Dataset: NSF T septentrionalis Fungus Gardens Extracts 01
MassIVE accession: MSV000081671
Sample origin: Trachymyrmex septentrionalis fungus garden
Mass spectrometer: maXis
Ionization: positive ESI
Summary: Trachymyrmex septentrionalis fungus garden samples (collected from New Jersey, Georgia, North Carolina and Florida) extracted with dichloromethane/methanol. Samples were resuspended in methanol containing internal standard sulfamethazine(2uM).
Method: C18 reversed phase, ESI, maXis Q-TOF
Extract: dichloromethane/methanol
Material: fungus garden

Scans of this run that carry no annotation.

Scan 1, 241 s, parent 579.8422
188.1057:81
219.1244:64
222.1411:83
275.0964:76
284.1779:79
328.1104:62
345.1508:83
369.8745:91
371.2371:61
400.8969:82
402.8174:100
414.2051:97
432.8479:64
439.1571:70
440.8319:81
445.2047:67
449.1570:71
455.9554:77
458.8621:70
510.0450:68
522.1542:69
525.2974:81
526.2938:74
533.0961:74

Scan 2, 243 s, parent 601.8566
200.1303:100
319.1447:87
330.1378:48
345.1689:57
372.9055:55
391.1557:58
392.0381:54
407.4980:53
437.2419:49
474.1416:69
474.7724:45
480.2534:49
482.9784:61
493.7306:58
512.6596:52
514.9974:45
525.2969:52
553.2988:56
567.3005:52
579.3182:81
579.8121:46

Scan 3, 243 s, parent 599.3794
177.1188:100
177.1435:78
188.1128:87
209.0892:77
215.0505:58
219.0329:62
221.1358:77
261.1272:55
261.1431:69
266.1707:65
268.1230:57
276.9175:95
289.0597:59
290.1693:52
309.1861:75
331.1784:69
333.1831:52
343.9210:71
371.0154:88
373.1916:60
375.1917:53
375.2187:90
377.0180:67
409.8749:52
416.1029:57
436.2136:58
448.8535:64
462.8496:83
488.6709:81
563.1462:55
580.3147:84
596.9142:85

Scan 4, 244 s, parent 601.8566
168.9570:52
177.1069:49
205.1458:62
230.2003:47
291.1900:47
294.2350:38
301.1413:100
391.9223:41
402.1816:48
404.9286:39
405.0965:61
425.9553:41
430.7620:63
435.9487:91
437.1572:55
448.0082:39
456.9999:45
480.9806:39
503.1511:48
522.9169:48
525.2838:61
541.3304:75
549.2526:49
553.3118:51
556.5782:39
561.0887:39
567.3798:41
567.8447:42
584.9032:41

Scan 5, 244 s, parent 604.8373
200.0713:9
284.8667:18
293.0993:12
303.1170:21
371.9727:14
372.9969:11
376.9486:9
384.9643:13
394.8639:13
399.9858:13
401.9077:18
402.9789:23
430.8444:10
434.9631:9
466.1735:25
466.2596:7
468.8308:13
471.8351:15
478.9879:11
486.1394:14
496.0879:8
517.2103:7
522.9829:23
549.0766:9
551.3059:13
553.5640:18
569.3035:10
584.3506:12
585.0353:10
588.0458:13
597.8941:8
602.2461:15
602.3202:22
604.8346:100

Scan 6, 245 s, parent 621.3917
177.1072:100
188.0995:56
199.1240:58
217.1113:48
219.1233:37
263.1530:47
265.1714:56
266.1653:54
267.1781:49
270.0845:42
301.0844:49
307.0164:35
320.9398:36
327.1970:38
338.8124:55
375.1926:48
377.1904:49
382.9837:38
420.2013:39
430.1923:60
459.1182:35
463.2508:52
478.9630:44
507.2712:37
508.2939:40
508.7412:32
540.0049:33
540.9326:45
541.3041:37
547.5046:36
614.3382:35

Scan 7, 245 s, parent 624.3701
175.0939:29
194.9120:24
221.1351:35
303.1533:28
310.1724:24
353.0539:26
378.9348:19
408.0924:22
418.2198:15
475.9866:34
488.1681:21
498.4486:16
525.2827:17
526.2970:17
537.7939:17
540.0103:19
555.0022:17
573.2262:15
583.1943:18
586.0195:22
605.9260:14
622.0322:100

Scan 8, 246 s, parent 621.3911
177.1100:61
177.1278:48
201.1125:53
239.1473:72
243.1758:65
265.0265:46
277.1674:46
298.1659:69
309.1252:49
333.9908:57
354.2139:51
360.9391:58
373.1243:57
391.1749:65
391.2088:51
396.1103:88
404.4241:100
404.9130:76
421.7982:72
443.2859:55
444.8265:49
461.8350:48
467.1139:48
469.0245:46
502.5649:80
505.9874:71
515.4253:72
518.0248:52
520.5007:73
529.2526:65
530.0480:52
542.9903:51
551.6284:65
552.3090:62
567.3215:52
604.6357:77

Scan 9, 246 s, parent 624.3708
177.1166:28
188.0997:18
199.0916:11
221.1375:16
222.1434:10
227.9379:14
232.9839:9
263.0786:10
263.1057:9
274.8330:8
320.8898:14
345.0441:10
371.2279:11
378.1222:15
386.0399:12
402.9814:9
404.2298:11
419.2098:11
424.7773:9
464.1834:10
494.0578:9
520.3287:13
523.2664:10
531.1313:12
538.1452:12
551.0375:14
570.3221:10
601.2882:16
622.0288:100
624.3677:14

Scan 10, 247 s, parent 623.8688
179.1284:22
185.9469:12
202.0786:10
237.1677:10
281.1307:16
283.1776:16
302.9725:14
327.1985:20
328.2028:12
335.0391:14
419.2550:16
419.9689:14
425.2250:19
426.8055:15
465.1707:10
469.9793:14
479.2594:12
486.7043:11
495.0482:13
510.0750:9
515.9799:12
523.9163:9
524.7315:12
524.9662:18
533.2292:10
538.9075:9
539.9988:24
544.1017:11
563.1901:10
566.0933:10
566.9009:9
579.2932:9
582.1650:13
587.2810:14
595.1915:9
622.0268:100

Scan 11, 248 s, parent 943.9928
333.9788:8
381.0422:7
465.3173:4
470.4795:6
569.0241:5
581.0014:5
595.1007:6
604.6097:3
610.1378:7
612.5784:6
622.8561:4
636.9136:4
658.9500:6
661.8722:4
691.1403:4
698.8560:6
699.9191:6
722.7432:6
722.9437:4
729.0058:5
729.7916:3
734.8336:3
742.6652:6
748.1660:3
769.8701:3
770.9785:4
784.9257:3
803.7803:5
828.2681:7
851.9131:11
890.6046:5
892.8797:4
921.8199:5
922.0146:3
930.8518:4
943.9905:100

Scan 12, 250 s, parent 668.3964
177.1147:88
210.1125:58
221.1435:100
243.1588:71
276.9480:43
353.2163:72
367.1938:46
377.9901:38
401.7578:36
419.1230:52
419.2274:61
431.1670:33
432.8841:36
440.6549:76
458.9568:40
469.1878:53
471.4678:64
486.0199:65
500.0068:74
530.3159:62
540.9147:42
544.9899:32
564.2865:52
567.4733:73
570.3283:40
604.7343:44
610.3091:69
623.3795:40
640.3610:48
647.0049:33

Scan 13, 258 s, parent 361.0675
206.0946:9
211.0579:10
261.1469:15
269.0611:12
302.0284:100
303.0378:16
341.2659:6

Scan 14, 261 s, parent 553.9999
177.1108:58
196.0899:60
238.9634:60
303.1359:75
305.1551:65
370.0918:77
382.0387:57
407.9458:72
428.2303:100
447.2391:87
468.9212:66
491.7563:63
500.2043:85
514.9846:67

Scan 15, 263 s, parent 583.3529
195.1183:90
201.1145:68
203.0776:83
232.1336:69
252.0701:76
277.0246:60
283.1763:78
361.0821:65
372.6862:72
383.0347:53
395.4809:68
420.2135:61
424.4757:100
451.9620:77
463.1262:65
481.2641:69
519.0271:55
525.2610:68
551.3017:71
568.2952:83
581.3412:71
581.8263:58

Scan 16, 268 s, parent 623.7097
183.1504:6
191.9552:12
221.1422:14
222.1423:11
269.0283:10
301.0078:12
343.1942:10
349.1803:9
361.1967:8
385.0622:9
397.2439:8
415.1377:8
418.8530:12
434.7440:6
437.2366:12
461.1690:8
466.9342:15
469.2359:11
472.8657:6
489.7375:10
494.8461:8
495.1088:12
497.9250:8
498.9747:13
504.7451:7
527.9079:11
535.2893:9
536.4807:15
540.0005:14
559.2270:6
565.0818:6
566.0195:11
569.3043:17
579.6776:6
620.3674:8
622.0300:100

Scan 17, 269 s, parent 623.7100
181.1384:16
339.3327:18
344.9095:10
364.8991:13
386.3506:6
389.0003:9
411.9779:10
417.7570:14
435.2307:13
438.9250:13
447.9703:6
459.2685:12
476.2270:9
479.3294:9
493.0666:5
501.9326:9
516.2083:15
520.0714:15
521.1049:9
523.0396:8
527.1305:5
539.0425:15
539.1639:7
540.0065:16
551.3088:13
567.1122:9
595.1943:5
619.2505:9
622.0229:100

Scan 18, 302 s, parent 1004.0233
180.0541:13
251.1250:10
292.9558:17
323.1543:10
353.2246:14
395.4786:14
431.2004:12
456.4866:14
460.0888:13
483.9809:20
492.7985:10
511.2115:16
522.8850:14
541.9976:11
543.5311:9
580.4897:15
667.6523:13
674.9865:10
689.0839:9
727.4120:12
741.0084:11
765.8004:10
791.1221:12
807.9958:11
825.0750:11
851.9520:11
855.1490:13
861.1623:15
872.0588:12
926.8237:9
943.9944:100
944.9632:12
944.9925:13
950.3742:10
954.9834:10
998.6512:12

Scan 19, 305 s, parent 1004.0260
301.0551:10
419.0155:13
448.8189:11
471.0772:11
490.7914:9
522.0776:6
571.7695:5
595.2277:18
612.7015:7
612.9565:10
620.0925:9
635.0443:20
647.9959:11
665.0024:8
690.9919:19
692.9393:10
705.1389:6
707.0913:9
707.9348:10
736.4969:11
748.8607:10
753.8367:11
762.3382:12
767.0220:8
799.1429:7
808.9539:10
809.0039:8
829.9657:5
860.7775:7
876.9647:9
892.1229:9
922.0085:9
943.9898:100
945.0021:12
965.0298:15
984.9983:6

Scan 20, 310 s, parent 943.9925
214.9081:5
240.0103:8
251.1281:7
273.1487:10
302.0233:11
335.0850:9
335.2137:7
364.8806:7
404.9457:5
424.4836:10
427.4284:5
475.8037:7
476.0918:6
480.4639:10
498.9832:8
514.8550:5
523.7645:6
524.9953:10
565.9517:5
566.7808:7
581.4916:8
583.8228:5
622.0449:8
632.7283:11
682.8021:5
696.6630:6
703.9969:5
704.9301:5
744.5239:7
789.8849:9
831.6666:5
848.9416:5
870.3658:5
906.8757:5
929.0005:12
943.9927:100

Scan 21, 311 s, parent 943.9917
228.0935:8
240.0894:11
283.1506:8
314.9138:8
338.9700:9
347.9918:8
358.0303:11
367.9750:6
392.8044:11
395.4856:13
424.7749:8
434.9353:12
493.8751:11
538.8893:10
548.9058:8
594.7350:7
595.8947:7
601.0261:7
610.0925:6
657.9711:7
664.2216:7
682.6489:8
699.4929:10
701.3215:7
726.9476:7
786.6811:8
825.5715:13
851.7531:8
862.9435:7
863.1745:11
865.3126:7
873.0723:9
888.4916:8
891.2943:10
921.4910:9
943.9884:100

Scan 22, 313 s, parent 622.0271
198.0540:10
228.0761:8
230.8479:8
256.9561:10
272.9513:13
283.0663:13
305.1513:9
311.9531:12
336.7612:6
337.8456:9
364.9570:11
382.0202:9
383.0313:14
393.9654:12
395.8178:13
399.0950:10
400.0124:8
416.9754:9
437.2149:10
466.7003:7
473.1154:9
477.9969:14
502.2982:8
505.2229:8
507.0984:8
507.2870:10
519.0265:9
520.2267:8
525.0583:8
526.8192:9
547.0509:8
586.2245:8
591.1803:7
613.3140:9
618.1445:10
622.0275:100

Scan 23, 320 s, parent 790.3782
198.9833:5
240.9933:4
263.2349:3
267.1255:13
268.1244:11
304.9644:3
318.2578:3
348.0074:3
351.0449:3
387.1819:24
388.1780:15
389.2132:3
394.1868:3
399.2364:5
409.1621:100
410.1650:4
411.1541:6
411.2088:3
433.0577:3
443.2281:3
482.7296:3
485.0672:4
504.7680:4
508.1190:4
518.9746:4
529.1758:3
533.0436:3
569.2939:4
627.8820:3
629.9006:3
661.8742:3
682.4029:4
701.0316:3
714.0183:5
722.9796:5
750.1148:3

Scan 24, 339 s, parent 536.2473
184.0759:17
184.1065:15
214.1580:47
215.1595:17
222.9641:16
233.0727:18
247.0831:12
249.1131:12
257.0151:10
272.9743:23
277.0064:20
285.1655:12
296.1670:23
308.0941:13
315.0086:17
316.9565:16
356.1831:45
357.1754:15
359.0964:12
369.6972:23
369.9413:14
371.0339:12
384.0191:11
384.0801:16
392.9243:17
416.2018:55
437.1529:11
441.0903:11
455.2877:17
455.9643:14
476.2294:100
477.2232:23
478.2109:11
502.2902:11
503.2873:14
536.2495:93

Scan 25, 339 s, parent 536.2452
179.1294:14
184.0736:12
187.1512:15
194.0102:13
202.1549:13
205.0434:11
214.1577:36
215.1580:13
216.1582:10
237.1397:12
251.1186:13
262.7874:14
274.1827:9
296.1606:15
318.9954:10
356.1845:51
360.0537:10
368.9065:10
370.8921:14
371.0538:11
371.1716:9
380.7361:11
416.2067:41
431.9505:10
436.9219:10
437.0486:17
443.1106:9
452.1675:12
457.1154:12
457.1786:13
472.4168:11
476.2271:100
477.2342:18
478.2467:12
503.2925:12
536.2400:76

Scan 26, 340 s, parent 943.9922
209.0911:15
274.0920:11
292.9092:9
293.1490:13
316.9957:12
368.9655:9
372.0223:11
380.7951:10
390.8475:10
401.2407:11
408.8535:10
414.0116:9
415.2044:10
471.3270:8
521.0375:8
542.0677:8
552.2290:9
555.2738:10
559.1522:13
568.9889:15
613.0383:13
634.8914:12
657.9675:13
685.0821:11
697.9869:12
723.3929:9
724.3975:9
759.0092:8
779.6592:11
789.0052:8
791.9933:9
797.3795:8
814.1693:14
901.3781:8
908.9258:11
943.9894:100

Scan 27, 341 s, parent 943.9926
278.9662:8
341.2253:9
342.1878:7
349.1834:7
389.8535:6
416.8085:13
420.8085:11
440.8546:10
480.9935:11
487.2477:8
540.8246:6
549.2068:13
599.9887:7
610.9295:8
628.9440:12
629.2871:9
657.9926:8
660.8514:6
667.4542:11
691.0861:6
691.8090:7
720.0568:10
724.9715:9
753.8392:15
765.3469:12
770.9855:14
788.9058:11
789.9948:7
830.1302:9
843.2976:11
850.9115:9
902.0145:8
922.0820:6
925.6802:9
929.0428:10
943.9888:100

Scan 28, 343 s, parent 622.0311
217.1218:17
224.9102:13
237.0075:12
245.1561:31
304.2242:14
307.1529:12
310.2007:22
317.0627:10
348.8738:14
352.3199:19
364.1950:15
369.6985:16
378.8412:17
394.1979:14
396.0152:23
405.1486:18
410.9924:11
423.9976:23
437.2000:12
445.5411:13
448.1942:11
453.6729:25
456.7231:17
472.9379:13
487.8972:11
489.9517:11
494.0533:11
498.7459:13
509.0248:22
558.7322:13
567.2934:11
577.2855:13
584.2639:14
599.6037:35
620.0305:14
622.0254:100

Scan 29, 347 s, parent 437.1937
167.8836:10
208.2224:6
220.0453:10
234.8299:9
237.0605:13
245.0710:7
265.1198:7
272.9036:18
278.2141:11
295.0320:13
296.2239:10
303.1215:20
306.8908:11
309.9380:8
312.0287:16
321.2103:13
322.0482:6
324.2177:9
344.8384:9
357.0612:11
358.8998:16
362.1695:15
371.1259:5
379.2015:10
401.0655:9
420.1568:7
437.1894:100

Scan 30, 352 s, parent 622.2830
204.0767:19
240.1723:40
242.1759:16
263.0432:14
263.1554:16
271.8840:14
281.1277:15
332.8701:12
372.6890:14
386.9439:27
397.0269:18
403.1326:20
409.1618:16
412.4704:13
415.2272:15
423.1194:10
442.2195:14
444.2169:13
453.1100:11
457.9759:10
464.0322:17
468.2498:19
474.2299:15
489.0305:12
497.0717:10
502.2387:40
503.2473:25
504.2341:14
522.0886:24
525.1349:11
530.2229:10
553.2391:18
557.3106:14
562.2593:99
587.1270:15
622.2739:100

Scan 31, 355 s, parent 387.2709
175.0206:11
191.0382:9
226.9239:9
241.1402:5
286.1536:4
300.9700:5
307.1081:6
314.9893:5
332.0721:11
333.1664:6
339.2124:2
344.2046:9
344.2937:9
349.2373:10
369.1748:5
387.2747:100

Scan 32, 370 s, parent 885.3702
233.1319:17
234.1192:17
272.1776:12
277.1734:12
283.0089:10
346.9594:15
351.0912:11
448.2587:13
452.9954:18
461.2118:13
481.2379:12
534.6802:16
544.2863:15
603.3814:11
604.5380:15
605.1163:13
605.2050:11
619.2981:12
626.9739:11
632.7692:17
648.9554:11
677.1561:15
706.2954:15
706.8944:11
712.7885:10
738.2899:13
765.3289:18
781.9066:15
793.4202:13
797.1071:12
802.3489:11
824.2159:11
825.3361:27
826.3472:14
882.8074:17
885.3747:100

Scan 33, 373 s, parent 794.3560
207.1146:5
207.1421:4
243.1027:7
257.1531:4
265.0954:4
279.0049:5
292.2039:11
310.2116:5
317.1133:4
335.2525:4
339.1723:4
352.2272:9
353.2382:4
402.1237:6
454.1660:5
480.1644:5
480.4820:8
500.9865:7
537.5121:6
539.1021:5
549.1253:4
554.2652:6
562.0281:4
579.0327:5
611.0475:4
648.3504:5
660.0473:4
666.1101:5
674.3004:6
703.0759:5
734.3337:49
735.3335:14
745.1747:4
747.8337:5
759.4988:4
794.3535:100

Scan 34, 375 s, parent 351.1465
173.0390:10
208.9902:6
257.0785:6
261.1104:6
271.2084:3
278.0685:6
291.1665:8
315.1323:21
331.2132:5
333.1405:22
334.1369:6
341.7630:4
342.1338:5
351.1494:100

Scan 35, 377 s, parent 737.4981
195.9572:8
205.1208:6
240.1000:7
265.1642:6
311.2130:12
322.8584:6
395.2648:6
410.7227:7
415.2487:6
428.9980:6
448.2367:5
462.1618:8
483.1713:6
505.0526:5
514.1462:8
520.5082:6
525.0351:6
529.0440:9
533.1702:5
550.2902:6
553.2045:6
564.5894:9
592.2291:6
619.1317:6
639.3464:6
648.1057:5
655.0717:7
661.0065:6
667.2950:6
679.3302:5
683.1310:6
684.1879:5
693.9851:6
697.3204:6
706.4813:7
737.5042:100

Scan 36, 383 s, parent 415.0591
170.0866:6
184.0735:7
188.0559:7
188.0751:4
195.0635:6
202.0674:31
230.0643:100
231.0703:10
248.0780:20
251.1259:4
265.1538:6
271.8239:6
286.0324:5
313.2041:7
327.1512:6
331.1055:5
339.1616:5
356.1683:4
363.9414:5
398.3261:6

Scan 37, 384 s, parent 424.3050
193.0747:11
204.8657:6
240.0385:9
259.0038:7
273.0190:8
310.9114:8
331.2264:10
368.9778:5
377.9868:7
424.3067:100

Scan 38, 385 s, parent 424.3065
190.1551:7
201.0114:8
210.1126:11
212.0510:13
259.0060:12
260.8565:12
261.1741:4
278.2345:13
280.9535:8
329.1066:11
336.9396:4
354.2102:9
357.4003:4
365.2003:11
375.0354:9
405.1691:14
407.2985:9
424.3055:100

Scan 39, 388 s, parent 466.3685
199.1400:15
217.1602:12
255.1373:9
288.9291:9
291.2023:15
297.0542:11
308.8572:18
312.8676:11
316.2318:10
348.0896:25
367.2640:100
368.2884:18
369.2672:9
372.2263:18
375.8809:11
379.0611:5
381.9525:12
382.9771:14
411.1622:24

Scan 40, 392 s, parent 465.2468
172.1009:12
177.0909:13
214.1048:5
227.9442:5
245.0488:9
256.1422:4
268.9662:3
281.0400:7
287.1419:11
298.1764:4
308.8809:6
311.0135:11
318.7753:9
340.2267:10
343.8747:7
357.0312:4
367.2561:11
367.4233:6
368.2548:4
379.0318:6
402.1291:4
404.3113:4
405.2246:7
429.0262:10
431.0209:7
439.0560:8
447.1136:8
449.0301:7
463.2911:6
463.3856:6
465.2482:100
